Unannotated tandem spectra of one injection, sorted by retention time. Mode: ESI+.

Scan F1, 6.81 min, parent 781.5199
- STRONG (over 30%): 779.5132
- MEDIUM (10 to 30%): 781.5189

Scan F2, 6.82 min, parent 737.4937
- STRONG (over 30%): 735.4875
- MEDIUM (10 to 30%): 737.4944

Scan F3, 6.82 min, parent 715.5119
- STRONG (over 30%): 255.2323
- MEDIUM (10 to 30%): 256.2356, 713.5054
- WEAK (up to 10%): 89.0585, 133.0854, 177.1112

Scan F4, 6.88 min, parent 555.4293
- STRONG (over 30%): 255.2321
- MEDIUM (10 to 30%): 256.2356, 537.3993
- WEAK (up to 10%): 133.0850, 538.4020, 555.4277

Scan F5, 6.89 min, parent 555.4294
- STRONG (over 30%): 255.2319
- MEDIUM (10 to 30%): 256.2356, 537.3997, 555.4291
- WEAK (up to 10%): 133.0853, 538.4037

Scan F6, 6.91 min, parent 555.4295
- STRONG (over 30%): 255.2319
- MEDIUM (10 to 30%): 256.2358, 537.4006
- WEAK (up to 10%): 133.0861, 538.4033, 555.4304

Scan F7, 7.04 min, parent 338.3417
- STRONG (over 30%): 338.3451
- MEDIUM (10 to 30%): 97.1011
- WEAK (up to 10%): 84.0884, 85.0593, 97.0630, 100.0779, 114.0919, 115.0956, 151.1491, 177.1691, 198.1798, 211.2133, 268.3012, 274.9437, 300.2684, 304.3057, 321.3196, 322.3231, 327.9139

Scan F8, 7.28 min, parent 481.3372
- STRONG (over 30%): 283.2631
- MEDIUM (10 to 30%): 89.0579, 133.0842, 177.1131, 284.2675, 479.3358
- WEAK (up to 10%): 87.0418, 111.0728, 124.0828, 131.0728, 188.1105, 197.1870, 221.1395, 252.2968, 263.1594, 283.2215

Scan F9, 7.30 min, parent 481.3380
- STRONG (over 30%): 283.2637
- MEDIUM (10 to 30%): 89.0583, 133.0855, 177.1121, 284.2661
- WEAK (up to 10%): 80.0544, 87.0430, 221.1423

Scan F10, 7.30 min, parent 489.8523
- STRONG (over 30%): 283.2623
- MEDIUM (10 to 30%): 89.0592, 133.0850, 284.2645, 488.3003
- WEAK (up to 10%): 171.1378, 177.1120, 239.2394, 377.2204

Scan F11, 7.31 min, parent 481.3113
- STRONG (over 30%): 283.2638, 481.3070
- MEDIUM (10 to 30%): 89.0583, 133.0847, 177.1120, 284.2658
- WEAK (up to 10%): 87.0429, 155.0966, 221.1382, 239.2345, 285.2702

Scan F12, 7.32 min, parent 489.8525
- STRONG (over 30%): 283.2641
- MEDIUM (10 to 30%): 284.2666
- WEAK (up to 10%): 89.0587, 95.0842, 133.0846, 144.0795, 166.0900, 177.1119, 221.1425, 239.2366, 276.1544, 351.1982, 377.2187, 487.8282, 488.2851, 488.3116

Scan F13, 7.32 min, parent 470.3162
- STRONG (over 30%): 283.2634
- MEDIUM (10 to 30%): 89.0587, 239.2416, 284.2686
- WEAK (up to 10%): 95.0842, 133.0843, 144.0773, 166.0893, 188.1024, 210.1158, 377.2094, 470.3197

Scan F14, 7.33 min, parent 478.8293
- STRONG (over 30%): 283.2638
- MEDIUM (10 to 30%): 89.0585, 133.0840, 284.2668
- WEAK (up to 10%): 81.0294, 177.1117

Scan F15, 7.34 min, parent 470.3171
- STRONG (over 30%): 283.2632
- MEDIUM (10 to 30%): 89.0583, 284.2676
- WEAK (up to 10%): 85.0977, 95.0828, 133.0828, 144.0764, 188.1055, 239.2380, 240.2428, 351.2086, 470.3190

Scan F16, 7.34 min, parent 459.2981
- STRONG (over 30%): 283.2630, 459.2959
- MEDIUM (10 to 30%): 89.0584, 133.0857, 177.1120, 284.2674
- WEAK (up to 10%): 83.0844, 221.1375, 239.2354

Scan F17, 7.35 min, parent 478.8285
- STRONG (over 30%): 283.2650
- MEDIUM (10 to 30%): 89.0578, 102.0694, 255.2305
- WEAK (up to 10%): 133.0825, 139.1481, 146.0889, 175.0884, 177.1069, 179.0708, 199.1645, 235.0034, 239.2254, 239.2392, 256.2408, 284.2683, 349.2063, 352.2028, 368.1284, 458.7512, 470.3141, 477.3029

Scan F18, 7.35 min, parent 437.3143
- STRONG (over 30%): 133.0848, 283.2650
- MEDIUM (10 to 30%): 89.0579, 175.0942, 177.1092, 284.2669
- WEAK (up to 10%): 87.0417, 95.0843, 98.9823, 99.1193, 117.0902, 221.1386, 226.1114, 285.2715, 434.7749

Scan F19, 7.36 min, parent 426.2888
- STRONG (over 30%): 283.2637
- MEDIUM (10 to 30%): 95.0841
- WEAK (up to 10%): 81.0685, 88.0452, 109.0985, 131.0731, 133.1034, 149.0433, 163.1143, 239.2299, 239.2508, 240.2369, 257.1096, 265.1616, 269.1838, 284.2878, 365.3436, 377.2140, 378.2270, 381.2936, 424.3128, 424.3634

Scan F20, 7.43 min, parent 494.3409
- STRONG (over 30%): 89.0582, 255.2324, 309.2802
- MEDIUM (10 to 30%): 133.0875, 134.0869, 177.1127, 188.1601, 221.1143, 283.2602, 284.1824, 310.2838, 491.8221
- WEAK (up to 10%): 99.0427, 124.1243, 135.1172, 149.1336, 155.0092, 243.1424, 243.2126, 284.2679, 450.2426, 491.2851

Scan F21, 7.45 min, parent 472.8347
- STRONG (over 30%): 133.0854, 309.2773, 470.3163
- MEDIUM (10 to 30%): 89.0568, 124.0766, 175.0946, 177.1078, 265.1609, 310.2855, 441.1061, 469.3134, 470.2505, 471.3251
- WEAK (up to 10%): 83.0535, 83.0828, 123.1217, 195.1742, 205.9876, 291.2421, 340.7140, 454.3263, 470.9079

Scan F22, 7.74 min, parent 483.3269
- STRONG (over 30%): 481.3484
- WEAK (up to 10%): 117.0937, 120.0876, 144.9604, 243.2330, 251.1868, 342.2812, 351.3163, 369.0096, 382.9697, 399.3682, 464.5201, 478.2497, 480.5494

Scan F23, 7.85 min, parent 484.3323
- STRONG (over 30%): 311.2942
- MEDIUM (10 to 30%): 81.0306, 89.0561, 173.1531, 312.3007, 482.3950
- WEAK (up to 10%): 95.0842, 97.1008, 107.0890, 127.1322, 133.0947, 137.1302, 165.1604, 166.0899, 175.1261, 210.1151, 241.2513, 313.3025, 464.3930, 481.2630, 481.3127, 482.5202

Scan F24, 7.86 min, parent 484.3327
- STRONG (over 30%): 311.2957
- MEDIUM (10 to 30%): 89.0567, 267.2659, 312.2941
- WEAK (up to 10%): 85.0994, 95.0853, 123.1217, 481.2636

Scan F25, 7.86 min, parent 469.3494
- STRONG (over 30%): 311.2957, 469.3542
- MEDIUM (10 to 30%): 89.0590, 466.5433
- WEAK (up to 10%): 81.0656, 123.1194, 157.0947, 209.0150, 221.1356, 222.1711, 223.1281, 260.2405, 271.3258, 312.2942, 321.1667, 333.1910, 347.3374, 349.3013, 367.7027, 435.2821, 466.3190, 467.5410

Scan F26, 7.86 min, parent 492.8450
- STRONG (over 30%): 311.2946
- MEDIUM (10 to 30%): 89.0585, 133.0850, 312.2999
- WEAK (up to 10%): 177.1095, 267.2655

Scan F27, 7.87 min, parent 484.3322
- STRONG (over 30%): 311.2955
- MEDIUM (10 to 30%): 312.2982
- WEAK (up to 10%): 89.0577, 97.0998, 133.0836, 144.0765, 166.0918, 188.1060, 210.1156, 267.2693

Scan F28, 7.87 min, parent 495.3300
- STRONG (over 30%): 311.2946, 495.3236
- MEDIUM (10 to 30%): 89.0582, 133.0857, 177.1142, 312.2968
- WEAK (up to 10%): 131.0706, 265.1646, 309.1887, 313.3032

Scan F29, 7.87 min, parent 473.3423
- STRONG (over 30%): 311.2950
- MEDIUM (10 to 30%): 89.0585, 133.0856, 177.1123, 312.2958
- WEAK (up to 10%): 155.0967, 175.0988, 221.1406, 265.1614, 267.2688, 415.2581

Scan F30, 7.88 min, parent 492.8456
- STRONG (over 30%): 311.2942
- MEDIUM (10 to 30%): 89.0571, 133.0858, 312.2997
- WEAK (up to 10%): 85.0999, 87.0430, 121.1021, 177.1106, 199.1301, 221.1377

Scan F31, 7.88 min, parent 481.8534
- STRONG (over 30%): 311.2948
- MEDIUM (10 to 30%): 133.0845, 312.2995
- WEAK (up to 10%): 81.0312, 85.1016, 89.0575, 103.0377, 117.0918, 137.1313, 166.0912, 175.1384, 177.1118, 210.1162, 265.1656, 267.2699

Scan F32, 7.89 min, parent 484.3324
- STRONG (over 30%): 311.2939
- MEDIUM (10 to 30%): 89.0574, 267.2696, 312.3016
- WEAK (up to 10%): 83.0826, 85.1002, 97.0995, 123.1163, 133.0862, 173.1528, 177.1121, 313.3013, 343.2439, 464.3949, 481.2580, 481.3492, 482.4000

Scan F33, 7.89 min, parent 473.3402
- STRONG (over 30%): 133.0853, 311.2952
- MEDIUM (10 to 30%): 89.0586, 177.1131, 221.1399, 312.2984
- WEAK (up to 10%): 155.0977, 175.0955, 175.1329, 178.1154, 267.2704, 313.2983

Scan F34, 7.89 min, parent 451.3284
- STRONG (over 30%): 311.2950, 312.2985
- MEDIUM (10 to 30%): 89.0597, 133.0846, 177.1142
- WEAK (up to 10%): 95.0843, 98.9817, 146.0956, 155.1013, 221.1410, 267.2662, 353.2167, 398.2521

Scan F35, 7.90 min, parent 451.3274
- STRONG (over 30%): 89.0584, 133.0854, 311.2952
- MEDIUM (10 to 30%): 177.1107, 312.2973
- WEAK (up to 10%): 87.0431, 109.0999, 131.0680, 155.0984, 178.1119, 183.1721, 221.1388, 267.1725, 267.2703

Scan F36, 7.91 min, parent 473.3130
- STRONG (over 30%): 311.2977, 312.2964, 473.3117
- MEDIUM (10 to 30%): 89.0580, 133.0848, 177.1103, 340.2095, 471.3259
- WEAK (up to 10%): 81.0707, 98.9837, 137.1317, 174.1387, 175.0879, 178.1178, 199.1316, 221.1392, 267.2693, 309.1920, 311.1251, 313.3074, 454.3562, 456.4381

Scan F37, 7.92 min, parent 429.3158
- STRONG (over 30%): 89.0572, 133.0850, 311.2973
- MEDIUM (10 to 30%): 171.1357, 177.1104, 267.2750, 312.3024
- WEAK (up to 10%): 85.1071, 87.0413, 90.0608, 95.0834, 117.1016, 151.1027, 168.1031, 175.1049, 178.1190, 256.9229, 309.1930, 397.2413, 398.2674, 427.2988, 427.3432

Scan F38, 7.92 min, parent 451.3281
- STRONG (over 30%): 89.0585, 311.2916
- MEDIUM (10 to 30%): 133.0872, 177.1095, 312.2950
- WEAK (up to 10%): 87.0406, 90.0618, 98.9846, 159.1016, 164.9886, 178.1119, 183.1752, 184.1781, 186.1966, 221.1387, 243.1601, 265.1703, 267.2720, 310.2606, 313.2972, 320.9965, 397.2530

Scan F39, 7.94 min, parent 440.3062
- STRONG (over 30%): 311.2958
- MEDIUM (10 to 30%): 89.0587, 95.0794, 99.9904, 155.1814, 166.0945, 173.0172, 228.2027, 268.2743, 312.2947, 376.1170, 382.3773, 438.5047
- WEAK (up to 10%): 83.0829, 145.0980, 342.2037, 423.2815, 423.3552, 423.4234

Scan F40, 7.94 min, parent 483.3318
- STRONG (over 30%): 483.3293
- MEDIUM (10 to 30%): 87.0403, 173.0406, 311.2842, 481.3822
- WEAK (up to 10%): 195.1234, 244.1354, 248.1741, 283.2654, 299.2376, 312.2897, 312.3120, 313.2706, 480.5518, 481.3414, 481.5480

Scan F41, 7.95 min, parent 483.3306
- STRONG (over 30%): 483.3344
- MEDIUM (10 to 30%): 175.1303, 431.7590
- WEAK (up to 10%): 87.0336, 109.1008, 118.0840, 119.1064, 154.9645, 173.9953, 205.1039, 206.1115, 244.0795, 315.8145, 353.2236, 423.1559, 438.4397, 464.3838, 468.3249, 479.6518, 480.3330, 480.5537, 481.2598

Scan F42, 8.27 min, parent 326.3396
- STRONG (over 30%): 97.1008, 99.0796, 147.0964, 183.2126, 185.1498, 200.1948, 243.8842, 263.8835, 267.2661, 284.2934, 305.6913, 308.1897, 309.0901, 324.3171
- MEDIUM (10 to 30%): 282.2765, 324.1372

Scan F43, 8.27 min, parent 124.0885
- STRONG (over 30%): 124.0858
- MEDIUM (10 to 30%): 113.6563
- WEAK (up to 10%): 121.5974

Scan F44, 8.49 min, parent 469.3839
- STRONG (over 30%): 469.3801
- MEDIUM (10 to 30%): 466.5388, 467.5363
- WEAK (up to 10%): 98.9823, 159.1131, 207.0434, 239.1438, 240.2755, 281.1848, 282.2161, 318.0173, 367.7050, 402.7018, 410.2939, 425.1496, 452.3785, 466.4493, 467.3094, 467.8389

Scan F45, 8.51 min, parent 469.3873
- STRONG (over 30%): 469.3862
- MEDIUM (10 to 30%): 466.5376
- WEAK (up to 10%): 121.1003, 123.1152, 175.1243, 227.1991, 229.1992, 243.2821, 251.2644, 299.1745, 361.1912, 393.4044, 423.3339, 424.3454, 426.3379, 427.2614, 432.4296, 437.7128, 453.1048, 466.3870, 467.5336, 467.8182

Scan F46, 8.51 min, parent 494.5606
- STRONG (over 30%): 494.5660
- MEDIUM (10 to 30%): 98.9832, 183.2116, 267.1682, 284.1842
- WEAK (up to 10%): 115.0718, 134.0891, 143.1051, 150.1261, 169.1034, 173.0208, 243.1925, 295.2411, 321.1160, 402.3575, 412.3906, 437.2272, 453.3700, 478.1055, 491.2946, 492.4461, 492.5504

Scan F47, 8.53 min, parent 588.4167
- STRONG (over 30%): 227.1997
- MEDIUM (10 to 30%): 173.1578, 228.2064
- WEAK (up to 10%): 86.0625, 87.0426, 99.0799, 115.1125, 117.0944, 133.0849, 172.9622, 175.1358, 230.8275, 233.1774, 255.2341, 303.1769, 442.2781, 573.4715, 585.4135, 585.4439, 585.9070, 586.0366, 586.4368

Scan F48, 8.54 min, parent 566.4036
- STRONG (over 30%): 227.2012
- MEDIUM (10 to 30%): 117.0521, 228.2048, 299.3135, 310.3145
- WEAK (up to 10%): 89.0571, 99.0789, 133.0631, 133.0825, 194.0775, 203.1298, 251.0457, 255.2220, 282.2805, 283.3091, 291.2183, 309.3131, 311.3074, 320.1490, 564.4224, 564.4651, 564.5048

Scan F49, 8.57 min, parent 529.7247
- STRONG (over 30%): 117.0901, 175.1317, 233.1728
- MEDIUM (10 to 30%): 108.0851, 115.0740, 146.1084, 176.1375, 204.1544, 291.2138
- WEAK (up to 10%): 118.0925, 138.1029, 145.0722, 166.1239, 224.1691, 227.2011, 367.2559, 421.2004, 469.3542, 516.3203, 526.4410, 527.3615, 527.3874

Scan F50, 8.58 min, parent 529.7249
- STRONG (over 30%): 117.0903, 175.1312, 233.1753
- MEDIUM (10 to 30%): 108.0842, 146.1121, 204.1507, 291.2221, 527.3915
- WEAK (up to 10%): 101.1010, 109.0971, 118.0904, 119.0957, 126.0617, 157.1234, 166.1310, 175.1082, 227.2008, 234.1803, 291.1688, 339.1925, 367.2672, 485.3159

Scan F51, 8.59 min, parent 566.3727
- STRONG (over 30%): 282.2769, 566.3758
- MEDIUM (10 to 30%): 227.2022, 310.3122
- WEAK (up to 10%): 81.0663, 99.0765, 100.0749, 107.0566, 126.0452, 145.1030, 175.1481, 199.1727, 228.1985, 233.1673, 255.2395, 279.2132, 283.2715, 301.2017, 327.3435, 334.2014, 410.3128, 564.4901

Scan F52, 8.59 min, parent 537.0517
- STRONG (over 30%): 81.0301, 117.0894, 175.1330, 233.1737, 281.2889, 282.2766
- MEDIUM (10 to 30%): 87.0419, 89.0571, 115.0726, 157.0991, 157.1250, 186.1214, 203.1281, 215.1485, 223.0651, 224.1846, 244.1675, 283.2802, 291.2192, 301.0719, 317.2406, 389.2554

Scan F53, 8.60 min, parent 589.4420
- STRONG (over 30%): 117.0898, 173.1559, 175.1330
- MEDIUM (10 to 30%): 101.0953, 115.1111, 233.1754, 291.2173
- WEAK (up to 10%): 86.0583, 87.0436, 108.0834, 115.0726, 117.0614, 133.0848, 159.1356, 174.1564, 185.1630, 191.1273, 203.1625, 292.2239, 310.3172, 320.7497, 586.0567

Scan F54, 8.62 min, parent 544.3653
- STRONG (over 30%): 227.2021, 544.3584
- MEDIUM (10 to 30%): 81.0307, 115.0778, 117.0883, 118.0901, 121.0982, 133.0823, 199.1712, 227.1655, 229.2100, 233.1787, 291.2234, 358.4268, 541.4259
- WEAK (up to 10%): 97.0618, 166.0883, 210.0639, 256.2318, 396.3397, 541.3371, 542.4847

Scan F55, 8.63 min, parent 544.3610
- STRONG (over 30%): 544.3590
- MEDIUM (10 to 30%): 81.0301, 117.0913, 199.1716, 227.2006
- WEAK (up to 10%): 87.0428, 99.0828, 151.0773, 165.0898, 220.9892, 221.1541, 227.1281, 228.2075, 233.1750, 271.1950, 273.1776, 302.2120, 331.2163, 380.2322, 542.3560, 542.4446, 542.5652

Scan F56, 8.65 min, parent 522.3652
- STRONG (over 30%): 227.2007
- MEDIUM (10 to 30%): 85.1015, 167.0903, 199.1752, 520.5761, 520.6095
- WEAK (up to 10%): 87.0789, 95.0839, 117.0892, 177.1610, 183.1768, 190.9017, 202.0241, 221.1810, 223.1454, 245.1395, 255.2297, 268.1875, 282.2790, 283.2673, 476.3962, 520.2814

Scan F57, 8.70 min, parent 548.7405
- STRONG (over 30%): 117.0892, 175.1339
- MEDIUM (10 to 30%): 99.0789, 108.0843, 115.0747, 118.0958, 133.0887, 233.1775, 291.2159
- WEAK (up to 10%): 108.0615, 119.0844, 137.1051, 219.0836, 266.2449, 270.3168, 282.2841, 296.2589, 305.1320, 327.1376, 350.2531, 520.4247, 545.4351

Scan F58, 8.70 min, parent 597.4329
- STRONG (over 30%): 597.4372
- MEDIUM (10 to 30%): 87.0425, 117.0928, 175.1343, 215.1440
- WEAK (up to 10%): 81.0159, 86.0559, 117.0531, 119.0867, 157.1037, 160.1237, 176.1412, 186.1105, 215.1219, 220.1545, 233.1793, 262.1628, 264.1857, 371.2377, 407.3081, 424.3968, 551.5658

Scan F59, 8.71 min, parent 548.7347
- STRONG (over 30%): 117.0904, 175.1340, 233.1753
- MEDIUM (10 to 30%): 87.0431, 99.0760, 146.1125, 204.1591, 291.2201
- WEAK (up to 10%): 101.0928, 108.0866, 133.0857, 147.1077, 150.8578, 157.1239, 166.1295, 263.2081, 309.2333, 311.3008, 349.7545, 407.3000, 493.3528, 545.3617

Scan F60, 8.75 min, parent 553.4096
- STRONG (over 30%): 108.0851, 117.0904, 233.1739, 553.4159
- MEDIUM (10 to 30%): 99.0777, 157.1189, 175.1319, 186.1243, 215.1472, 262.2056, 262.9870, 273.1900, 279.2027, 282.2785, 291.2112, 349.2492, 367.2728, 369.2560, 371.2300, 551.5096
- WEAK (up to 10%): 159.1334, 213.9847

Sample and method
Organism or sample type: Homo sapiens
MS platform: maXis
Study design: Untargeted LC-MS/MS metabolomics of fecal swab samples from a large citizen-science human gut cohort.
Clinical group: unhealthy (not otherwise specified)
Extract: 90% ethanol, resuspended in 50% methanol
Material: feces
Data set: AmericanGut3K dataset
